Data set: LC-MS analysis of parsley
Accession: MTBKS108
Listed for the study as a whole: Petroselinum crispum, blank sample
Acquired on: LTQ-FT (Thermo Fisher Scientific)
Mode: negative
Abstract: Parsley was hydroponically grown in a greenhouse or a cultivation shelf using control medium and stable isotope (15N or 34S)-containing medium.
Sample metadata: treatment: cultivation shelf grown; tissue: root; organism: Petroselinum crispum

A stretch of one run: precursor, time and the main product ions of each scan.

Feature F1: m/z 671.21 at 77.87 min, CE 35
515.64   18
541.22   20
570.57   43
574.52   41
583.84   26
609.10   18
618.41   24
627.26   21
649.59   59
653.19   100

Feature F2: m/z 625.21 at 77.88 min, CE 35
487.26   100
488.23   41

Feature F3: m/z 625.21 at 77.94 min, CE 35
487.26   100

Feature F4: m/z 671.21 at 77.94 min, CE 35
312.12   67
391.53   80
469.36   59
500.58   58
542.30   62
612.51   100
627.31   79
652.03   44
652.97   66
663.53   48

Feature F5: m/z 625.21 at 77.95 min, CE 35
487.26   100
488.26   31

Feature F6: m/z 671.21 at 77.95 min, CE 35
268.72   45
479.32   31
490.00   40
509.76   34
520.81   100
613.43   29
621.43   48
626.48   56
649.89   29
654.25   36

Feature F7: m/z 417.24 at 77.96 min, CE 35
207.13   2
272.28   5
373.40   4
385.28   100
399.30   2

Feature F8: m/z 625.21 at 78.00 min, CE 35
487.26   100

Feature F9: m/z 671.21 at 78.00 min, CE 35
277.02   30
299.39   49
370.17   49
374.17   30
421.61   38
589.43   27
598.01   38
599.38   27
625.15   65
653.91   100

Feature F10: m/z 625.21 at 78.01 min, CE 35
487.25   100
488.24   21

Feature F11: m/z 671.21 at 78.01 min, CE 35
307.25   96
399.10   46
430.21   60
552.40   41
572.56   100
582.33   34
625.22   63
634.43   83
636.55   81
654.41   67

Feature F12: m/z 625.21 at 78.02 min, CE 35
487.25   29
488.27   100
489.35   5

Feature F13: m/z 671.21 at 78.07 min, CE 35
327.10   43
345.06   75
414.12   31
517.54   35
542.83   100
550.84   54
627.58   33
635.88   32
649.83   25
653.55   46

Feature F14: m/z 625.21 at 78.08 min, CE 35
313.16   3
314.13   4
487.38   34
488.27   100
489.36   7
506.04   3

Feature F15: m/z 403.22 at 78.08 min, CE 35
357.25   100

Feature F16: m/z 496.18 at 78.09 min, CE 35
174.91   100
238.04   6
329.23   38
371.29   4
372.37   4
373.09   60
424.10   4
432.85   24
450.37   4
478.40   5

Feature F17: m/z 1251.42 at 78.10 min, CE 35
592.54   14
919.24   25
920.36   100
937.41   20
974.39   16
992.71   18
1112.44   75
1113.63   14
1206.80   21
1229.75   27

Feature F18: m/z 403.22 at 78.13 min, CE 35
357.23   100

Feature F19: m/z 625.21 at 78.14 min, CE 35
313.18   5
314.19   7
487.37   39
488.29   100
489.25   7
505.16   2
506.08   5

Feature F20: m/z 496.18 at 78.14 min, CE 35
174.95   100
279.05   4
317.16   5
329.14   41
372.19   8
372.95   62
387.36   4
432.52   10
433.27   18
459.43   4

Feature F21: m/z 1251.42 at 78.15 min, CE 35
662.61   24
771.12   27
822.70   29
920.27   100
935.94   30
938.36   23
1072.93   25
1112.23   64
1113.33   34
1167.34   24

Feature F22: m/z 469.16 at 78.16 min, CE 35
174.97   100
317.27   3
327.22   2
329.22   34
341.27   4
372.99   40
432.46   4
433.24   13
450.46   2
451.31   3

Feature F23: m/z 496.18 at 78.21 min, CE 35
175.03   100
299.27   6
301.08   8
329.24   42
341.29   5
355.26   5
357.23   5
372.60   21
373.24   27
433.00   25

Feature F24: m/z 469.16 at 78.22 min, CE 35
169.04   3
175.02   100
289.24   3
329.29   31
341.36   3
371.32   3
372.92   38
387.19   4
432.53   7
433.15   12

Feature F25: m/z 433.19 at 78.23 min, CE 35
152.97   11
340.26   12
357.43   14
358.31   40
373.21   15
383.35   20
387.09   8
401.25   100
415.34   10
418.12   45

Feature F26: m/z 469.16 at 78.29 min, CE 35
169.00   3
175.04   100
317.30   3
329.25   37
341.26   4
371.39   2
372.98   40
387.31   2
433.14   11
450.16   3

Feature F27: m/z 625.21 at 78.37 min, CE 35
313.14   36
341.14   3
433.26   8
461.20   4
487.22   100
505.06   21

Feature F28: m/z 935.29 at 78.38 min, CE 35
415.23   8
459.13   13
579.38   33
623.21   33
651.21   12
743.39   18
771.25   100
787.29   62
797.25   11
815.20   78

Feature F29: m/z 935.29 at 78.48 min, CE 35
459.13   20
579.26   33
623.36   34
651.10   11
677.29   13
743.26   17
771.28   100
787.41   73
797.33   12
815.15   88

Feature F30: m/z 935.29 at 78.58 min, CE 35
579.33   35
607.33   12
623.26   34
651.24   17
677.37   20
743.23   13
771.22   100
787.29   67
797.31   18
815.26   69

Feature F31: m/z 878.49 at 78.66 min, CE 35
476.22   19
547.35   34
646.60   17
654.33   20
684.69   100
733.51   18
779.46   18
834.46   22
850.02   22
860.56   22

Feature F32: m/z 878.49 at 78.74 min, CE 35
421.41   39
432.38   40
476.28   100
639.41   37
680.49   52
687.28   67
702.40   51
708.94   31
772.15   34
859.80   36

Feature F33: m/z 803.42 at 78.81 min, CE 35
293.19   17
329.40   20
401.27   100
529.28   28
665.17   28
670.69   28
756.50   15
758.25   36
780.93   42
785.56   27

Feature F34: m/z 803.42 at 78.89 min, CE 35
293.42   24
401.30   100
458.21   32
472.08   23
665.32   41
715.23   30
756.29   68
757.01   64
759.59   74
786.01   41

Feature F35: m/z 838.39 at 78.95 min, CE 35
254.04   31
272.09   100
306.21   20
402.61   6
476.51   6
565.47   57
630.31   8
734.20   5
746.84   5
820.11   17

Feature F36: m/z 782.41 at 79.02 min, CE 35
397.13   100
415.10   29
436.99   29
452.65   36
653.15   83
683.31   27
738.75   69
746.47   51
763.73   34
764.47   61

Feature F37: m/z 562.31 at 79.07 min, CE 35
269.03   29
431.24   7
502.41   100
544.38   2

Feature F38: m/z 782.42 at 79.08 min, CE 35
311.22   34
332.17   45
397.29   44
415.21   70
437.43   47
452.41   59
497.46   100
626.15   26
653.11   92
764.49   51

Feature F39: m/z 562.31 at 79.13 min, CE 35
269.09   31
431.26   7
502.46   100
516.52   4
518.52   2

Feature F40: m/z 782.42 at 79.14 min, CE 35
397.29   94
452.33   56
619.46   44
625.12   88
653.45   62
691.16   100
728.56   55
737.84   63
746.58   65
764.46   55

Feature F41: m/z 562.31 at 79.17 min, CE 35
269.17   32
431.24   11
443.28   2
502.42   100
544.13   3

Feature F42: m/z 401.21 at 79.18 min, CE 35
165.09   9
189.12   8
192.06   12
203.21   26
246.12   8
271.18   19
272.24   29
314.36   19
357.30   100
383.28   11

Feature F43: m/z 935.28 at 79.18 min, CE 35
622.67   26
623.30   100
677.23   10
743.24   6
755.28   15
771.35   42
787.41   6
797.35   17
815.19   35
890.98   6

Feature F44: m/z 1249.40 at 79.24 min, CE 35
755.32   15
919.33   79
935.33   12
937.32   41
991.43   17
1085.44   27
1109.66   11
1110.77   39
1111.40   100
1129.24   43

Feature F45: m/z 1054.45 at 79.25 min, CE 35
460.30   12
504.34   23
538.16   83
675.25   17
796.23   100
796.86   11
828.28   11
947.63   16
1010.36   23
1036.01   12

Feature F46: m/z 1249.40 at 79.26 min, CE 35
755.41   4
919.30   11
920.45   4
937.34   5
938.52   3
1057.27   2
1111.38   100
1112.45   8
1129.30   6
1130.16   4

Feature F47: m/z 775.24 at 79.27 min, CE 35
328.68   47
329.31   25
343.10   24
434.28   23
445.19   22
462.18   100
463.24   54
637.07   95
728.75   22
729.89   43

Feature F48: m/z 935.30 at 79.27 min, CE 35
381.28   9
623.34   100
743.25   7
755.33   7
771.28   28
787.27   9
797.18   17
814.76   8
815.37   34
891.37   8

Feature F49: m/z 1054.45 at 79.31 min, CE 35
486.13   6
504.11   16
538.19   54
692.78   5
752.34   8
762.23   6
796.34   100
948.91   5
1010.27   10
1036.38   11

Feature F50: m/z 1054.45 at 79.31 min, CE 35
504.47   13
505.41   16
520.16   11
538.27   26
539.18   26
753.45   18
779.34   16
796.52   43
797.34   100
1011.44   15

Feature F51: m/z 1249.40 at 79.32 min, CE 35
755.24   6
919.32   27
935.38   8
936.40   16
937.37   13
973.53   7
1057.10   6
1110.58   23
1111.34   100
1129.27   21

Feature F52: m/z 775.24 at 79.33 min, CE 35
315.33   18
325.26   21
329.08   47
343.23   18
445.24   28
462.21   100
463.33   34
503.48   20
637.17   35
655.20   13

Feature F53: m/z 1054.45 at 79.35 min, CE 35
486.34   6
504.24   7
520.29   11
538.27   55
744.47   4
752.52   15
778.30   6
796.30   100
1010.18   5
1036.40   7

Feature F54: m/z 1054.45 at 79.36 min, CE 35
486.17   7
504.18   15
520.12   5
538.32   54
539.24   7
752.37   14
778.28   9
796.36   100
797.30   52
1037.55   6

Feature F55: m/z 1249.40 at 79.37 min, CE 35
625.23   6
755.18   9
919.41   24
936.34   11
937.39   18
1085.51   4
1110.70   18
1111.44   100
1125.60   4
1129.32   10

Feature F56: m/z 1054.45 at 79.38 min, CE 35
504.18   26
538.30   38
539.28   27
540.33   23
754.56   15
796.37   33
797.34   100
798.49   78
1012.45   12
1038.03   15

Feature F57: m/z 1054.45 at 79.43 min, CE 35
486.18   8
504.28   13
520.35   8
538.21   48
539.23   3
752.31   11
762.36   3
778.33   7
796.31   100
797.33   10

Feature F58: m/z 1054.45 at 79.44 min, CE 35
486.15   7
504.24   13
505.38   8
538.21   46
539.26   22
753.41   7
796.29   52
797.27   100
798.36   25
1037.73   8

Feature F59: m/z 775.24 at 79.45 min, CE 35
315.14   24
343.10   20
391.20   30
419.26   34
434.34   22
462.26   99
463.21   100
503.21   79
637.21   29
655.21   26

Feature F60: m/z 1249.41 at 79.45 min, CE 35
625.32   5
919.24   5
937.32   9
938.40   6
965.36   2
1085.28   6
1111.35   100
1112.50   8
1129.27   15
1130.33   7

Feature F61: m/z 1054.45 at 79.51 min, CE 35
504.22   17
538.31   41
539.33   34
540.17   26
753.23   16
754.42   11
764.61   13
796.26   31
797.37   100
798.30   56

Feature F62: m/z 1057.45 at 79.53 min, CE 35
488.25   27
523.39   22
538.26   44
540.30   37
541.17   23
745.45   35
780.51   32
797.26   46
798.45   100
799.41   77

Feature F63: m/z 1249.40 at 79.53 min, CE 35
625.31   22
937.26   40
938.36   14
991.39   7
1085.32   16
1086.25   10
1111.38   100
1112.34   10
1129.21   70
1130.35   32

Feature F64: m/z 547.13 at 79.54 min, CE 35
174.99   30
345.54   8
389.19   100
405.30   9
407.23   31
431.34   12
485.28   12
501.35   11
503.41   9
529.23   46

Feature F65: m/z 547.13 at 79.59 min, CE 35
175.11   37
319.28   10
389.15   100
407.29   20
448.26   9
485.21   18
501.49   10
503.31   27
528.69   13
529.37   32

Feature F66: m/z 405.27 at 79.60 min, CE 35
341.31   24
359.25   100
360.99   4
373.26   30
387.34   14

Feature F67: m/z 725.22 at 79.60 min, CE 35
447.37   2
487.28   3
517.25   9
531.31   100

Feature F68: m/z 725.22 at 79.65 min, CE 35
487.36   3
517.30   11
531.22   100
549.34   5

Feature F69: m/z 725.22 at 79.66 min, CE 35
517.28   8
518.21   3
531.25   100
532.33   33
549.21   3

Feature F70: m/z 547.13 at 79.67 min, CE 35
175.06   28
349.06   7
389.27   100
407.35   23
448.37   10
467.34   9
478.44   7
485.32   8
503.26   7
529.31   66

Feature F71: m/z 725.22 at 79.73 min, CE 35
517.31   9
531.25   100
549.28   5

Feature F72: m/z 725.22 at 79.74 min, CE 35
487.43   2
517.26   9
518.30   2
531.28   100
532.35   23
549.23   4

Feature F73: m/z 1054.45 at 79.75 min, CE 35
486.11   7
504.26   14
538.39   82
718.12   11
752.57   14
762.34   7
778.58   9
796.39   100
994.62   6
1010.58   14

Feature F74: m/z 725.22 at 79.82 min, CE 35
517.34   8
531.26   100
532.31   23
549.24   5

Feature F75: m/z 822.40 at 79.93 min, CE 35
254.13   52
306.22   25
489.59   20
521.44   48
549.37   25
693.37   38
732.66   25
742.57   20
778.46   44
804.47   100

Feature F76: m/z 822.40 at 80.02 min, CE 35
254.17   46
272.19   59
373.28   28
503.42   29
521.57   23
760.69   21
776.79   35
786.72   22
804.42   100
807.99   23

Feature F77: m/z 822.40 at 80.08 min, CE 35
254.28   37
272.28   70
306.15   55
503.49   91
549.33   62
590.21   32
758.47   46
765.96   40
776.35   55
804.07   100

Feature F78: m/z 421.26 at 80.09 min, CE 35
318.51   10
319.47   11
322.07   12
325.25   27
334.77   10
339.27   44
357.34   100
374.98   13
377.20   34
403.37   39

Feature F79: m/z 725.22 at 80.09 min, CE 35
223.11   4
241.05   3
255.31   9
391.40   8
517.23   13
531.26   100
549.34   7
553.44   15
571.41   3
688.43   2

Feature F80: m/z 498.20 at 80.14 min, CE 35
175.00   100
176.10   16
291.45   18
402.24   53
409.35   18
419.10   20
444.55   35
461.76   31
462.38   44
479.87   34

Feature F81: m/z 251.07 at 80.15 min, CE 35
101.11   5
179.08   7
205.35   5
207.05   6
209.19   6
219.60   6
222.40   5
223.13   9
233.16   19
251.06   100

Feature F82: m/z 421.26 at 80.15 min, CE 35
185.11   5
318.32   16
325.46   79
339.31   86
357.34   100
374.93   52
375.55   20
377.38   50
403.39   28
405.99   15

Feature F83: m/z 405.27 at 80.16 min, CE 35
329.35   9
341.33   26
355.30   5
359.28   100
361.24   5
373.36   30
387.49   32
388.88   3

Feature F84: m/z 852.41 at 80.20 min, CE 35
306.04   37
553.12   78
675.09   51
700.25   25
767.98   25
806.36   49
807.25   35
808.73   100
823.33   41
833.42   49

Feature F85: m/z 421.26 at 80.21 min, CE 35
318.32   7
325.28   55
339.38   39
341.33   18
350.35   7
357.24   100
375.33   32
377.51   26
389.55   9
403.27   16

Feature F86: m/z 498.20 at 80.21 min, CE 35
174.93   100
352.60   24
412.48   22
444.35   43
452.06   30
460.45   20
461.68   37
462.33   78
463.05   21
479.49   31

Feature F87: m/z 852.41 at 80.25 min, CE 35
306.18   98
685.98   25
710.27   37
728.43   45
731.86   36
808.73   100
814.02   27
824.99   34
834.16   25
835.01   42

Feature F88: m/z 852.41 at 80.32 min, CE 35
306.17   25
732.02   21
790.25   18
798.01   69
806.29   25
808.41   100
809.72   16
829.12   17
829.93   23
835.30   26

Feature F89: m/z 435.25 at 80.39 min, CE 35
207.10   10
239.17   14
308.16   6
359.39   22
360.38   49
375.23   18
385.40   29
391.37   33
403.24   100
417.35   14

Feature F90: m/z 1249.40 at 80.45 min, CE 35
625.40   9
773.35   6
817.30   13
937.38   100
947.25   7
1057.31   15
1085.27   17
1110.25   18
1111.42   15
1129.39   46

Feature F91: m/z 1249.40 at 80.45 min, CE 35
625.34   11
937.30   100
938.37   49
1057.40   15
1058.41   7
1085.27   12
1111.39   85
1112.36   8
1129.25   42
1130.29   17

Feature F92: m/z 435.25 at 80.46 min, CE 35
207.07   18
239.05   18
342.30   8
359.42   20
360.38   50
375.31   12
385.41   21
391.41   28
403.25   100
417.40   11

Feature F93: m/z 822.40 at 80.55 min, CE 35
254.15   38
503.35   35
521.21   62
534.43   30
567.13   29
606.32   37
775.64   39
776.45   35
803.78   48
804.59   100

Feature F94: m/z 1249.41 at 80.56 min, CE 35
625.41   14
936.42   8
937.40   100
991.25   7
1057.18   12
1085.33   15
1110.24   20
1111.25   9
1128.38   14
1129.27   45

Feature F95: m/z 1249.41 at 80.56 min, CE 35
625.23   11
937.29   100
938.44   40
991.34   12
1057.31   16
1058.43   7
1085.38   17
1111.42   71
1129.17   42
1130.25   25

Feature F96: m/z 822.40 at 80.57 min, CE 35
254.03   36
272.09   35
435.32   21
521.37   23
568.19   27
624.27   22
779.33   100
787.24   30
804.29   59
805.45   78

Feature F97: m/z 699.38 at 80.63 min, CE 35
397.26   4
561.30   3
631.62   2
653.28   100

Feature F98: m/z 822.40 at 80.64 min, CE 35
253.91   30
288.16   33
306.18   26
515.58   37
521.39   62
549.27   48
567.46   25
606.04   23
760.57   36
804.39   100

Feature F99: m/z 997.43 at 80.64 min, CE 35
359.47   13
402.88   19
447.26   47
481.18   47
695.40   14
739.20   100
933.59   14
953.45   17
979.41   49
982.90   15

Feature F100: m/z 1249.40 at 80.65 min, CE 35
503.30   6
625.33   12
745.21   5
937.35   100
1057.41   16
1085.35   22
1110.41   17
1111.43   10
1128.61   10
1129.24   48

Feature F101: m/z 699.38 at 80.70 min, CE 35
397.29   6
653.26   100
681.43   2

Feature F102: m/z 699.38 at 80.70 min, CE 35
270.22   3
398.31   6
442.23   6
475.50   5
478.00   5
486.37   3
632.52   4
653.54   31
654.28   100
682.43   4

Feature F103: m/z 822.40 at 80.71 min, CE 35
254.20   34
436.17   24
502.05   30
521.61   33
549.56   28
778.44   100
781.83   50
786.74   24
803.85   77
804.57   76

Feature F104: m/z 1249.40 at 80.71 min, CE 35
625.30   23
817.16   12
937.36   100
938.43   47
991.33   11
1085.26   15
1086.43   12
1111.39   21
1129.25   91
1130.33   39

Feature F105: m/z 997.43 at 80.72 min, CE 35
403.40   22
447.22   29
481.27   40
739.31   100
845.45   24
859.20   22
861.41   18
953.51   19
965.22   19
978.82   34

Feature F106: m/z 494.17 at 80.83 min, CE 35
174.96   20
287.27   100
325.30   27
327.20   46
343.29   21
370.82   15
387.38   41
431.02   17
456.43   17
476.18   18

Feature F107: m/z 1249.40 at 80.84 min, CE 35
625.30   17
937.29   33
938.37   100
939.38   26
1058.46   15
1086.37   23
1112.46   12
1129.38   21
1130.23   78
1131.22   38

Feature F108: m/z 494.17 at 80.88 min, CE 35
287.15   100
325.33   32
327.18   79
343.33   30
362.25   23
371.06   20
387.24   41
458.51   28
475.38   25
476.37   25

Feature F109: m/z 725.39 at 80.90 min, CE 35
241.08   26
255.35   42
296.97   14
391.22   49
469.32   12
531.21   27
553.44   100
571.13   12
571.76   17
689.47   16

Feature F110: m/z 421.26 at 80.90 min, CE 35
323.37   10
325.38   41
339.24   25
341.37   17
357.32   100
374.99   56
377.25   13
379.38   13
403.28   26
415.29   11

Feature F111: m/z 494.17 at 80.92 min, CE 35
287.34   100
325.34   27
327.33   85
343.27   46
344.26   32
362.22   22
387.40   62
456.38   27
458.26   43
475.56   26

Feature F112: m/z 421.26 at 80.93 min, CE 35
321.50   11
325.26   29
339.28   30
341.52   11
343.55   8
357.35   100
363.34   9
375.14   18
377.18   14
403.22   15

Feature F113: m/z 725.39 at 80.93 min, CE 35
223.13   17
241.04   18
255.38   85
297.10   14
391.34   52
469.23   26
531.34   20
553.42   100
571.50   25
679.11   13

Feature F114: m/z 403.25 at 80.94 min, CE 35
273.12   5
302.94   8
339.32   78
341.38   9
347.24   11
357.19   100
359.37   47
371.25   12
385.24   19
387.53   5

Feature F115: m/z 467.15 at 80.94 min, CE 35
175.06   24
287.26   100
299.24   13
325.40   13
327.27   79
343.36   16
357.21   15
387.22   70
449.27   55
450.52   13

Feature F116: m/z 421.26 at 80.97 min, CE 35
129.13   7
257.36   4
283.46   9
325.27   39
329.30   9
339.37   18
357.40   100
375.00   28
377.24   19
403.19   21

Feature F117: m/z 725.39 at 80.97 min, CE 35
223.00   18
241.09   23
255.23   100
297.22   28
391.25   78
469.27   32
531.29   50
553.52   78
571.47   49
678.78   29

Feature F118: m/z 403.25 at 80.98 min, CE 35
339.37   93
347.69   12
357.24   100
359.24   43
371.33   16
375.27   10
385.23   22
385.86   13
387.50   11
388.47   7
